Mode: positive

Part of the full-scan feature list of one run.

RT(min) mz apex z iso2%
16.82 611.623 3.0e1 - -
16.82 506.478 2.8e1 - -
16.82 429.322 2.7e1 - -
16.82 528.430 2.5e1 - -
16.83 638.651 6.3e1 - -
16.83 576.549 6.1e1 - -
16.83 652.652 5.4e1 - -
16.83 600.546 4.8e1 - -
16.83 615.559 3.7e1 - -
16.83 146.985 3.2e1 - -
16.83 696.670 3.2e1 - -
16.83 558.512 3.0e1 - -
16.83 559.522 2.7e1 - -
16.83 102.093 2.5e1 - -
16.83 394.307 2.4e1 - -
16.84 621.616 6.2e1 - -
16.84 654.629 4.5e1 - -
16.84 734.710 2.9e1 - -
16.84 719.714 2.7e1 - -
16.84 527.547 2.0e1 - -
16.85 646.630 6.4e1 - -
16.85 647.631 4.5e1 - -
16.85 670.625 4.5e1 - -
16.85 629.585 3.3e1 - -
16.85 538.179 3.1e1 - -
16.85 656.606 5.1e1 - -
16.85 562.534 5.1e1 - -
16.85 673.647 3.4e1 - -
16.85 599.552 2.9e1 - -
16.85 758.719 2.7e1 - -
16.85 217.110 2.6e1 - -
16.85 507.480 2.3e1 - -
16.86 563.538 5.4e1 - -
16.86 574.538 5.2e1 - -
16.86 623.630 5.1e1 - -
16.86 548.527 5.0e1 - -
16.86 589.549 4.5e1 - -
16.86 656.628 3.7e1 - -
16.86 702.691 3.7e1 - -
16.86 703.701 2.9e1 - -
16.86 728.693 2.7e1 - -
16.86 341.276 2.4e1 - -
16.86 103.962 2.4e1 - -
16.86 709.530 1.6e1 - -
16.86 452.405 1.6e1 - -
16.87 524.526 4.9e1 - -
16.87 642.604 4.3e1 - -
16.87 683.637 3.2e1 - -
16.87 517.460 1.9e1 - -
16.87 541.138 1.7e1 - -
16.87 605.389 1.2e1 - -
16.87 477.434 1.0e1 - -
16.88 588.558 6.1e1 - -
16.88 631.597 5.6e1 - -
16.88 764.550 2.3e1 - -
16.89 616.590 5.6e1 - -
16.89 591.576 5.1e1 - -
16.89 577.550 4.3e1 - -
16.89 102.131 3.2e1 - -
16.89 511.515 2.9e1 - -
16.90 638.663 6.4e1 - -
16.90 619.607 5.9e1 - -
16.90 602.571 5.8e1 - -
16.90 547.502 3.6e1 - -
16.90 561.516 3.3e1 - -
16.90 541.547 2.6e1 - -
16.90 719.590 2.3e1 - -
16.90 170.103 1.6e1 - -
16.90 105.959 1.0e1 - -
16.90 593.595 6.0e1 - -
16.90 401.299 4.3e1 - -
16.90 661.647 3.7e1 - -
16.90 103.959 2.4e1 - -
16.90 663.464 1.9e1 - -
16.91 666.668 5.8e1 - -
16.91 635.628 5.5e1 - -
16.91 643.593 4.5e1 - -
16.91 445.323 3.1e1 - -
16.91 385.306 2.8e1 - -
16.91 436.360 2.7e1 - -
16.91 754.725 2.3e1 - -
16.91 355.292 1.8e1 - -
16.91 415.301 1.8e1 - -
16.92 609.620 6.3e1 - -
16.92 399.315 3.0e1 - -
16.92 558.498 2.7e1 - -
16.92 380.344 2.2e1 - -
16.92 514.544 2.0e1 - -
16.92 513.530 1.7e1 - -
16.92 497.495 1.5e1 - -
16.93 633.618 6.1e1 - -
16.93 671.611 3.8e1 - -
16.93 496.478 3.0e1 - -
16.93 691.698 2.3e1 - -
16.93 136.024 1.6e1 - -
16.94 600.559 4.1e1 - -
16.94 551.546 4.0e1 - -
16.94 507.471 1.9e1 - -
16.94 336.316 1.8e1 - -
16.94 766.722 1.7e1 - -
16.94 478.440 1.5e1 - -
16.95 619.598 6.2e1 - -
16.95 577.556 4.7e1 - -
16.95 572.508 3.6e1 - -
16.95 599.543 3.5e1 - -
16.95 545.485 3.1e1 - -
16.95 703.691 3.1e1 - -
16.95 273.171 2.7e1 - -
16.96 575.542 4.2e1 - -
16.96 657.611 3.6e1 - -
16.96 533.484 3.0e1 - -
16.96 625.652 2.9e1 - -
16.96 532.474 2.7e1 - -
16.96 744.747 2.3e1 - -
16.96 541.558 2.2e1 - -
16.96 528.429 1.9e1 - -
16.96 629.583 3.8e1 - -
16.96 712.677 3.0e1 - -
16.96 543.479 2.7e1 - -
16.96 261.141 1.9e1 - -
16.97 563.530 5.1e1 - -
16.97 546.502 4.3e1 - -
16.97 393.312 3.1e1 - -
16.97 725.653 1.7e1 - -
16.97 484.408 1.4e1 - -
16.98 536.530 5.5e1 - -
16.98 614.552 5.1e1 - -
16.98 385.297 3.2e1 - -
16.98 547.511 3.1e1 - -
16.98 528.552 2.9e1 - -
16.98 473.373 2.4e1 - -
16.98 414.275 2.3e1 - -
16.99 570.499 2.7e1 - -
17.00 392.306 2.4e1 - -
17.01 619.457 2.4e1 - -
17.01 401.298 4.4e1 - -
17.01 655.618 2.9e1 - -
17.01 129.990 1.9e1 - -
17.02 360.335 4.5e1 - -
17.02 697.662 3.7e1 - -
17.02 585.514 3.7e1 - -
17.02 284.193 2.6e1 - -
17.02 714.703 2.5e1 - -
17.02 507.478 2.4e1 - -
17.02 149.028 2.2e1 - -
17.02 454.420 1.4e1 - -
17.03 574.541 5.7e1 - -
17.03 629.591 5.3e1 - -
17.03 697.677 4.6e1 - -
17.03 728.742 2.0e1 - -
17.04 518.460 3.0e1 - -
17.05 605.577 5.8e1 - -
17.05 628.588 5.6e1 - -
17.05 586.542 5.4e1 - -
17.05 524.520 5.3e1 - -
17.05 543.455 2.6e1 - -
17.05 717.710 2.5e1 - -
17.05 103.958 2.5e1 - -
17.05 470.471 2.0e1 - -
17.05 440.359 2.0e1 - -
17.05 504.464 1.9e1 - -
17.05 533.366 1.5e1 - -
17.06 637.658 4.7e1 - -
17.06 510.510 4.3e1 - -
17.06 401.305 3.9e1 - -
17.06 559.513 3.8e1 - -
17.06 523.511 3.7e1 - -
17.06 575.548 3.6e1 - -
17.06 555.578 3.4e1 - -
17.06 494.474 3.3e1 - -
17.06 498.516 3.3e1 - -
17.06 313.246 3.0e1 - -
17.06 639.573 2.1e1 - -
17.07 649.654 6.3e1 - -
17.07 652.688 5.9e1 - -
17.07 391.290 4.1e1 - -
17.07 530.478 2.7e1 - -
17.07 452.405 1.8e1 - -
17.07 304.980 1.7e1 - -
17.07 527.426 1.4e1 - -
17.07 656.611 6.4e1 - -
17.07 182.194 6.2e1 - -
17.07 603.561 6.0e1 - -
17.07 526.539 5.6e1 - -
17.07 690.694 5.4e1 - -
17.07 537.518 5.2e1 - -
17.07 385.305 4.0e1 - -
17.07 509.485 3.6e1 - -
17.07 570.602 3.6e1 - -
17.07 438.394 2.6e1 - -
17.07 527.533 2.0e1 - -
17.07 555.466 2.0e1 - -
17.07 478.450 1.9e1 - -
17.08 601.559 5.4e1 - -
17.08 508.490 4.3e1 - -
17.08 558.511 3.7e1 - -
17.08 556.584 3.6e1 - -
17.08 547.507 3.6e1 - -
17.08 545.488 3.4e1 - -
17.08 506.476 3.0e1 - -
17.08 577.400 1.8e1 - -
17.09 563.541 6.0e1 - -
17.09 670.632 5.5e1 - -
17.09 673.646 5.5e1 - -
17.09 546.509 4.7e1 - -
17.09 745.686 3.5e1 - -
17.09 507.468 3.2e1 - -
17.09 355.298 1.9e1 - -
17.10 574.547 6.1e1 - -
17.10 643.614 4.4e1 - -
17.10 671.629 4.1e1 - -
17.10 102.129 3.5e1 - -
17.10 740.698 2.9e1 - -
17.10 518.481 2.8e1 - -
17.10 394.350 2.1e1 - -
17.11 702.699 5.6e1 - -
17.11 553.562 5.3e1 - -
17.11 714.670 4.5e1 - -
17.11 718.725 4.3e1 - -
17.11 445.326 3.6e1 - -
17.11 555.584 3.5e1 - -
17.12 589.555 6.0e1 - -
17.12 659.637 5.2e1 - -
17.12 686.659 5.1e1 - -
17.12 726.690 4.1e1 - -
17.12 217.111 3.5e1 - -
17.12 585.526 3.5e1 - -
17.12 440.371 2.0e1 - -
17.12 500.534 2.0e1 - -
17.12 790.620 1.1e1 - -
17.12 642.597 6.0e1 - -
17.12 694.700 5.6e1 - -
17.12 413.283 5.2e1 - -
17.12 572.511 5.1e1 - -
17.12 523.499 4.1e1 - -
17.12 473.356 2.8e1 - -
17.12 492.470 2.6e1 - -
17.12 529.452 2.2e1 - -
17.13 672.649 6.2e1 - -
17.13 534.515 5.9e1 - -
17.13 368.399 5.1e1 - -
17.13 696.671 4.9e1 - -
17.13 572.521 4.5e1 - -
17.13 744.703 3.6e1 - -
17.13 499.509 2.0e1 - -
17.14 554.580 6.3e1 - -
17.14 548.523 6.3e1 - -
17.14 656.630 5.7e1 - -
17.14 522.513 5.2e1 - -
17.14 716.693 4.9e1 - -
17.14 406.345 4.1e1 - -
17.14 544.510 2.6e1 - -
17.14 112.092 1.2e1 - -
17.15 551.536 5.5e1 - -
17.15 526.547 5.4e1 - -
17.15 525.524 4.7e1 - -
17.15 420.332 2.2e1 - -
17.15 557.585 1.5e1 - -
17.15 485.387 1.3e1 - -
17.16 613.555 5.1e1 - -
17.16 724.689 4.6e1 - -
17.16 759.740 2.1e1 - -
17.16 452.413 2.1e1 - -
17.16 583.498 2.1e1 - -
17.17 691.696 4.5e1 - -
17.17 146.984 4.3e1 - -
17.17 586.528 4.1e1 - -
17.17 569.516 3.3e1 - -
17.17 679.722 2.9e1 - -
17.17 681.730 2.2e1 - -
17.17 681.495 5.5e1 - -
17.17 598.607 5.4e1 - -
17.17 668.645 5.2e1 - -
17.17 561.521 5.1e1 - -
17.17 661.656 5.0e1 - -
17.17 587.535 4.5e1 - -
17.17 744.732 4.0e1 - -
17.17 493.451 1.7e1 - -
17.18 657.610 4.8e1 - -
17.18 744.527 4.6e1 - -
17.18 844.665 4.6e1 - -
17.18 675.670 4.4e1 - -
17.18 546.517 3.9e1 - -
17.19 654.619 5.3e1 - -
17.19 655.592 5.0e1 - -
17.19 598.631 3.4e1 - -
17.19 612.661 3.1e1 - -
17.19 528.568 2.6e1 - -
17.19 734.562 2.3e1 - -
17.20 623.637 6.5e1 - -
17.20 684.653 5.8e1 - -
17.20 553.552 5.7e1 - -
17.20 419.325 5.5e1 - -
17.20 512.519 5.3e1 - -
17.20 687.681 4.4e1 - -
17.20 479.445 1.7e1 - -
17.21 548.530 5.5e1 - -
17.21 643.595 5.3e1 - -
17.21 551.542 4.9e1 - -
17.21 129.989 2.7e1 - -
17.21 611.522 2.5e1 - -
17.22 217.112 3.7e1 - -
17.22 313.241 3.3e1 - -
17.22 719.713 3.0e1 - -
17.22 129.993 3.0e1 - -
17.22 518.470 2.8e1 - -
17.22 527.549 2.5e1 - -
17.22 605.429 1.6e1 - -
17.23 704.694 6.1e1 - -
17.23 526.537 5.5e1 - -
17.23 443.340 4.8e1 - -
17.23 572.518 4.1e1 - -
17.23 514.541 2.5e1 - -
17.23 443.349 5.0e1 - -
17.23 535.505 4.3e1 - -
17.23 584.619 3.7e1 - -
17.23 459.342 2.6e1 - -
17.23 391.296 2.5e1 - -
17.24 629.583 5.8e1 - -
17.24 561.509 4.8e1 - -
17.24 570.483 4.7e1 - -
17.24 696.698 4.4e1 - -
17.24 487.375 4.0e1 - -
17.24 585.515 3.7e1 - -
17.24 598.524 3.1e1 - -
17.24 556.578 3.0e1 - -
17.24 494.474 2.7e1 - -
17.24 470.477 2.2e1 - -
17.24 136.024 1.5e1 - -
17.25 698.668 5.1e1 - -
17.25 583.608 4.9e1 - -
17.25 558.514 4.7e1 - -
17.25 371.276 2.5e1 - -
17.26 647.631 6.4e1 - -
17.26 628.589 6.2e1 - -
17.26 560.523 5.6e1 - -
17.26 682.647 4.7e1 - -
17.26 573.518 4.1e1 - -
17.26 545.479 3.7e1 - -
17.26 742.714 3.7e1 - -
17.26 364.341 1.6e1 - -
17.26 446.342 1.4e1 - -
17.27 659.636 5.6e1 - -
17.27 508.488 4.8e1 - -
17.27 747.558 4.4e1 - -
17.27 445.327 3.5e1 - -
17.27 684.221 3.2e1 - -
17.27 492.455 2.4e1 - -
17.28 693.663 4.4e1 - -
17.28 541.563 3.7e1 - -
17.28 504.455 2.6e1 - -
17.28 542.569 2.4e1 - -
17.28 530.461 2.0e1 - -
17.28 461.391 1.7e1 - -
17.28 715.207 1.5e1 - -
17.28 718.715 5.6e1 - -
17.28 537.525 4.2e1 - -
17.28 559.511 3.6e1 - -
17.28 385.297 3.2e1 - -
17.28 480.460 2.8e1 - -
17.28 495.483 2.5e1 - -
17.28 685.222 2.3e1 - -
17.29 670.629 6.4e1 - -
17.29 524.526 6.3e1 - -
17.29 339.354 3.6e1 - -
17.29 484.497 2.5e1 - -
17.29 467.445 1.9e1 - -
17.29 875.699 1.0e1 - -
17.30 702.689 6.2e1 - -
17.30 589.552 6.0e1 - -
17.30 510.499 4.6e1 - -
17.30 717.704 3.9e1 - -
17.30 413.279 3.5e1 - -
17.30 653.689 2.9e1 - -
17.30 105.956 1.0e1 - -
17.31 628.594 6.1e1 - -
17.31 535.516 3.8e1 - -
17.31 158.968 2.7e1 - -
17.32 685.459 5.8e1 - -
17.32 401.297 4.7e1 - -
17.32 525.519 3.8e1 - -
17.32 611.640 3.8e1 - -
17.32 511.512 3.6e1 - -
17.32 408.374 1.7e1 - -
17.32 124.088 1.4e1 - -
17.33 544.479 3.7e1 - -
17.33 597.531 3.6e1 - -
17.33 683.655 3.4e1 - -
17.33 102.095 2.6e1 - -
17.33 619.461 1.9e1 - -
17.33 304.979 1.7e1 - -
17.34 686.669 6.2e1 - -
17.34 629.577 5.1e1 - -
17.34 586.548 5.0e1 - -
17.34 487.376 4.0e1 - -
17.34 726.684 3.8e1 - -
17.34 713.664 3.3e1 - -
17.34 533.482 3.2e1 - -
17.34 731.726 3.1e1 - -
17.34 406.346 3.1e1 - -
